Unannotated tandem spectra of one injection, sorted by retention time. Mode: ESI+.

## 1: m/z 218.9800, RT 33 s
134.999 = 44; 153.010 = 18; 162.994 = 40
172.978 = 15; 182.961 = 8; 190.989 = 208
200.973 = 103; 218.984 = 999

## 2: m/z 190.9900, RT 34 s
100.024 = 32; 105.003 = 9; 105.963 = 383
106.129 = 7; 116.966 = 9; 134.999 = 16
139.982 = 9; 145.035 = 35; 145.066 = 8
149.953 = 84; 153.009 = 11; 162.994 = 119
167.964 = 74; 167.977 = 19; 168.051 = 48
172.978 = 66; 185.989 = 14; 186.062 = 13
190.989 = 999

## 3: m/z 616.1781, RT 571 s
114.054 = 10; 163.033 = 14; 279.103 = 11
371.786 = 14; 498.152 = 102; 505.575 = 11
557.165 = 425; 616.178 = 999

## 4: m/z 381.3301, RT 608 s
129.048 = 136; 131.027 = 25; 131.087 = 5
143.991 = 5; 145.043 = 187; 313.175 = 58
347.290 = 42; 352.676 = 6; 363.320 = 70
365.298 = 35; 381.330 = 999

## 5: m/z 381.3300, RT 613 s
95.016 = 8; 113.017 = 10; 129.048 = 153
131.027 = 27; 145.043 = 189; 347.288 = 28
363.320 = 75; 365.298 = 40; 377.175 = 5
381.330 = 999

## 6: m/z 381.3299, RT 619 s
95.016 = 7; 113.017 = 15; 129.048 = 136
131.027 = 25; 145.043 = 190; 147.022 = 20
347.289 = 22; 363.319 = 60; 365.298 = 34
381.330 = 999

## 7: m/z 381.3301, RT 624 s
81.070 = 5; 113.017 = 16; 129.048 = 126
131.027 = 15; 145.043 = 214; 147.022 = 16
345.273 = 5; 347.288 = 31; 363.320 = 69
365.298 = 44; 381.330 = 999

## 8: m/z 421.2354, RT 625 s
80.948 = 16; 90.977 = 12; 141.089 = 20
146.982 = 301; 203.045 = 51; 216.923 = 8
221.055 = 105; 321.144 = 293; 421.233 = 999

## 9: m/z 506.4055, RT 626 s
86.097 = 29; 104.107 = 999; 132.102 = 165
506.406 = 812

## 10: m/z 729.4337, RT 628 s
77.023 = 31; 133.026 = 39; 149.094 = 174
177.089 = 213; 184.074 = 199; 191.105 = 144
192.113 = 122; 209.262 = 33; 231.135 = 47
248.138 = 47; 259.131 = 75; 273.146 = 671
274.155 = 338; 287.125 = 50; 287.158 = 37
302.149 = 526; 339.195 = 65; 353.209 = 174
381.206 = 46; 382.212 = 911; 396.227 = 60
416.960 = 35; 563.874 = 37; 729.435 = 999

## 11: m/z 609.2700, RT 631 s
184.073 = 31; 200.952 = 450; 227.251 = 30
307.819 = 28; 324.278 = 38; 398.400 = 28
435.217 = 34; 445.202 = 32; 463.211 = 42
547.269 = 182; 549.251 = 196; 550.255 = 179
574.031 = 37; 609.272 = 999

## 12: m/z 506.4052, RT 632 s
86.096 = 33; 104.107 = 999; 132.102 = 173
397.201 = 11; 506.406 = 965

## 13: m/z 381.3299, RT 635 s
95.016 = 6; 113.017 = 9; 129.048 = 145
131.027 = 22; 145.043 = 170; 147.022 = 9
173.097 = 5; 347.287 = 29; 363.319 = 80
365.301 = 34; 381.330 = 999

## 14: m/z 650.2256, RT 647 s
113.061 = 44; 119.926 = 45; 120.039 = 51
184.074 = 219; 199.151 = 58; 295.127 = 54
477.191 = 319; 503.167 = 105; 509.454 = 90
532.172 = 98; 533.182 = 80; 549.177 = 999
565.206 = 182; 609.203 = 339; 627.211 = 213

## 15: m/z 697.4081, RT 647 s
103.994 = 9; 115.859 = 8; 134.070 = 61
138.815 = 9; 149.058 = 9; 167.873 = 12
177.089 = 181; 191.105 = 12; 192.112 = 15
261.146 = 47; 273.146 = 298; 274.154 = 40
287.126 = 47; 287.161 = 16; 302.150 = 71
339.193 = 23; 353.212 = 72; 382.211 = 152
382.254 = 14; 383.218 = 16; 426.186 = 11
447.268 = 9; 465.278 = 12; 483.288 = 52
543.308 = 126; 637.387 = 98; 684.536 = 11
697.409 = 999

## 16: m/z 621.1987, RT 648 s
87.109 = 23; 431.187 = 31; 444.192 = 37
445.202 = 135; 446.209 = 26; 459.180 = 39
461.200 = 28; 471.181 = 25; 471.293 = 25
472.189 = 43; 473.198 = 155; 474.206 = 573
489.193 = 175; 490.199 = 184; 499.173 = 314
500.183 = 177; 516.184 = 29; 517.189 = 141
527.207 = 25; 534.191 = 504; 549.216 = 46
561.173 = 34; 563.347 = 279; 593.207 = 157
601.863 = 23; 621.199 = 999

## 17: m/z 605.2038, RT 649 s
82.873 = 14; 89.005 = 17; 140.900 = 14
445.205 = 23; 471.180 = 36; 472.188 = 62
473.199 = 74; 474.203 = 23; 486.168 = 27
499.177 = 20; 500.185 = 352; 501.129 = 25
501.193 = 340; 527.174 = 33; 528.179 = 38
529.187 = 649; 531.163 = 66; 545.182 = 89
546.185 = 25; 557.899 = 18; 605.203 = 999

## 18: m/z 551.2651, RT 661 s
249.765 = 5; 421.203 = 19; 422.210 = 10
449.198 = 22; 450.199 = 16; 451.249 = 23
461.229 = 8; 461.279 = 6; 463.210 = 51
477.227 = 36; 478.197 = 80; 479.244 = 67
489.264 = 22; 490.199 = 9; 491.208 = 8
493.260 = 10; 495.234 = 18; 505.219 = 162
506.232 = 39; 507.281 = 108; 523.229 = 152
533.258 = 35; 551.271 = 999

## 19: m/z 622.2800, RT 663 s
100.105 = 31; 103.871 = 23; 124.109 = 31
200.090 = 27; 485.234 = 36; 486.246 = 206
487.214 = 164; 489.223 = 30; 490.234 = 64
491.242 = 191; 505.261 = 39; 516.254 = 211
519.273 = 131; 522.257 = 33; 531.240 = 131
560.242 = 819; 563.266 = 165; 564.354 = 145
577.280 = 161; 578.286 = 63; 591.263 = 56
622.277 = 999

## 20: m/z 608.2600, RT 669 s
420.230 = 75; 434.248 = 26; 447.215 = 59
448.228 = 32; 449.234 = 54; 452.222 = 70
460.228 = 61; 462.206 = 28; 474.243 = 38
475.212 = 487; 476.216 = 153; 477.222 = 116
487.216 = 27; 488.217 = 66; 489.229 = 26
492.254 = 71; 502.236 = 120; 503.245 = 999
517.225 = 33; 521.259 = 353; 535.233 = 76
536.242 = 143; 547.235 = 35; 548.240 = 631
549.249 = 890; 576.240 = 35; 593.239 = 26
608.261 = 869

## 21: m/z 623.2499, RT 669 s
198.889 = 19; 433.235 = 29; 442.324 = 18
447.216 = 24; 463.209 = 24; 475.210 = 34
477.230 = 142; 491.205 = 398; 492.255 = 21
501.224 = 82; 502.232 = 37; 517.258 = 35
519.239 = 175; 533.251 = 24; 536.242 = 712
551.261 = 57; 561.251 = 511; 563.233 = 37
564.230 = 24; 579.259 = 59; 580.777 = 21
605.245 = 24; 623.253 = 999

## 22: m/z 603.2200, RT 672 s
109.101 = 26; 429.210 = 20; 443.223 = 21
444.231 = 26; 455.231 = 19; 471.220 = 46
472.227 = 21; 482.213 = 51; 483.181 = 59
483.223 = 35; 484.190 = 93; 488.222 = 35
497.198 = 71; 498.205 = 494; 499.213 = 394
500.223 = 29; 512.185 = 44; 516.217 = 31
520.210 = 48; 525.194 = 47; 526.200 = 53
527.208 = 689; 528.180 = 23; 529.187 = 91
543.203 = 75; 544.210 = 45; 548.207 = 29
603.225 = 999

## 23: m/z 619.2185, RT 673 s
427.191 = 13; 429.207 = 41; 442.218 = 19
443.224 = 175; 444.233 = 37; 457.203 = 155
470.208 = 47; 471.220 = 199; 472.226 = 909
473.200 = 84; 474.204 = 15; 483.182 = 38
484.189 = 39; 486.210 = 71; 487.214 = 282
488.221 = 348; 497.197 = 309; 498.206 = 236
499.216 = 59; 514.198 = 44; 515.209 = 132
532.211 = 876; 547.234 = 45; 557.221 = 18
559.197 = 140; 575.230 = 51; 591.224 = 16
619.219 = 999

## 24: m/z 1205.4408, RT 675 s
149.018 = 61; 258.884 = 59; 366.676 = 62
444.820 = 68; 498.202 = 217; 499.213 = 116
516.664 = 57; 527.208 = 132; 542.563 = 58
603.227 = 999; 617.199 = 71; 863.701 = 88
1062.419 = 68

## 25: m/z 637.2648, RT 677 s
236.167 = 41; 321.193 = 47; 449.131 = 43
457.237 = 50; 459.217 = 348; 472.230 = 62
485.233 = 302; 503.246 = 420; 513.230 = 61
515.244 = 413; 531.240 = 999; 559.235 = 320
584.206 = 49; 591.261 = 948; 637.267 = 714

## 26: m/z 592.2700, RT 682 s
76.959 = 11; 83.000 = 12; 143.141 = 14
191.143 = 18; 266.982 = 13; 296.130 = 13
302.018 = 16; 459.218 = 348; 460.225 = 116
461.232 = 48; 491.250 = 28; 492.254 = 30
504.251 = 18; 516.245 = 18; 519.239 = 67
532.246 = 79; 533.256 = 276; 534.233 = 13
548.272 = 17; 560.243 = 19; 577.245 = 20
592.267 = 999

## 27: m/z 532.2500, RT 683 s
433.203 = 13; 444.233 = 13; 447.182 = 19
458.255 = 18; 459.258 = 44; 460.265 = 10
461.193 = 134; 470.172 = 12; 471.220 = 16
473.231 = 27; 475.211 = 167; 476.220 = 464
484.191 = 18; 485.193 = 75; 486.239 = 28
487.250 = 124; 488.259 = 21; 489.228 = 60
499.213 = 391; 503.247 = 26; 504.253 = 201
513.229 = 45; 514.237 = 999; 515.245 = 96
517.225 = 24; 532.247 = 895

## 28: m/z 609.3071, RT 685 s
407.224 = 33; 421.242 = 14; 435.214 = 148
449.237 = 75; 450.241 = 41; 462.207 = 37
463.213 = 345; 477.228 = 308; 478.236 = 65
503.242 = 14; 521.210 = 69; 531.240 = 54
533.259 = 59; 535.228 = 74; 536.239 = 47
550.258 = 999; 581.312 = 36; 591.260 = 71

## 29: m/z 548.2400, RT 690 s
404.198 = 11; 405.209 = 18; 419.224 = 40
420.233 = 16; 431.224 = 11; 445.242 = 16
447.218 = 145; 459.213 = 23; 461.233 = 33
473.191 = 10; 474.244 = 107; 475.213 = 999
476.221 = 31; 486.245 = 10; 487.213 = 55
488.218 = 14; 489.227 = 29; 492.249 = 14
502.236 = 186; 503.242 = 34; 504.250 = 62
505.220 = 11; 520.246 = 15; 530.231 = 16
548.241 = 376

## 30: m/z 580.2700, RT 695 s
78.977 = 20; 90.956 = 21; 93.070 = 26
190.142 = 25; 209.247 = 20; 394.170 = 27
407.224 = 42; 421.238 = 47; 422.246 = 24
434.240 = 36; 451.211 = 30; 462.237 = 96
503.244 = 32; 504.247 = 105; 507.236 = 40
509.218 = 111; 521.253 = 28; 534.258 = 45
537.252 = 52; 549.249 = 200; 550.257 = 101
552.254 = 25; 565.245 = 142; 580.269 = 999

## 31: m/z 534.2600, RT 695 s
418.216 = 6; 419.223 = 9; 432.192 = 6
433.239 = 218; 434.247 = 26; 446.208 = 12
447.218 = 201; 461.234 = 584; 462.241 = 46
475.249 = 7; 491.243 = 9; 519.239 = 84
534.262 = 999

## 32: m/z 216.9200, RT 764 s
80.948 = 999; 90.977 = 270; 107.967 = 32

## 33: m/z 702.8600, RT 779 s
90.977 = 328; 158.964 = 479; 226.952 = 999
294.938 = 68; 362.927 = 176; 430.915 = 42
516.585 = 10

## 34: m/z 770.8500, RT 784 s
80.948 = 16; 90.977 = 417; 142.938 = 14
158.964 = 553; 168.883 = 14; 195.002 = 14
226.952 = 999; 249.308 = 14; 294.937 = 26
330.203 = 14; 362.927 = 191; 430.914 = 92
451.231 = 16

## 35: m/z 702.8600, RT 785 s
90.977 = 361; 158.964 = 502; 226.952 = 999
294.938 = 50; 362.927 = 189; 430.914 = 46
673.292 = 12

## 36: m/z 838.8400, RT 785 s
90.977 = 256; 158.964 = 417; 226.952 = 999
294.939 = 58; 362.927 = 294; 430.914 = 223
498.902 = 22; 673.291 = 10

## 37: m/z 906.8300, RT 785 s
90.977 = 198; 158.964 = 335; 226.952 = 999
294.938 = 67; 362.927 = 315; 430.915 = 300
498.903 = 43; 566.888 = 10

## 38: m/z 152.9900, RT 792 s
79.997 = 29; 84.960 = 38; 88.004 = 85
88.952 = 266; 89.002 = 546; 97.010 = 48
98.007 = 342; 100.014 = 119; 101.011 = 67
102.022 = 29; 102.948 = 28; 106.963 = 96
111.968 = 999; 112.018 = 140; 113.964 = 39
115.964 = 37; 117.960 = 182; 118.967 = 34
125.964 = 23; 126.972 = 29; 127.990 = 46
129.979 = 592; 130.017 = 56; 131.974 = 22
133.975 = 25; 135.970 = 117; 140.951 = 17
140.976 = 74

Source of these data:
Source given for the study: environmental samples
Instrument: Q Exactive
Method: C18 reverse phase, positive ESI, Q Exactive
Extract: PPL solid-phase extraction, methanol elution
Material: seawater dissolved organic matter
Data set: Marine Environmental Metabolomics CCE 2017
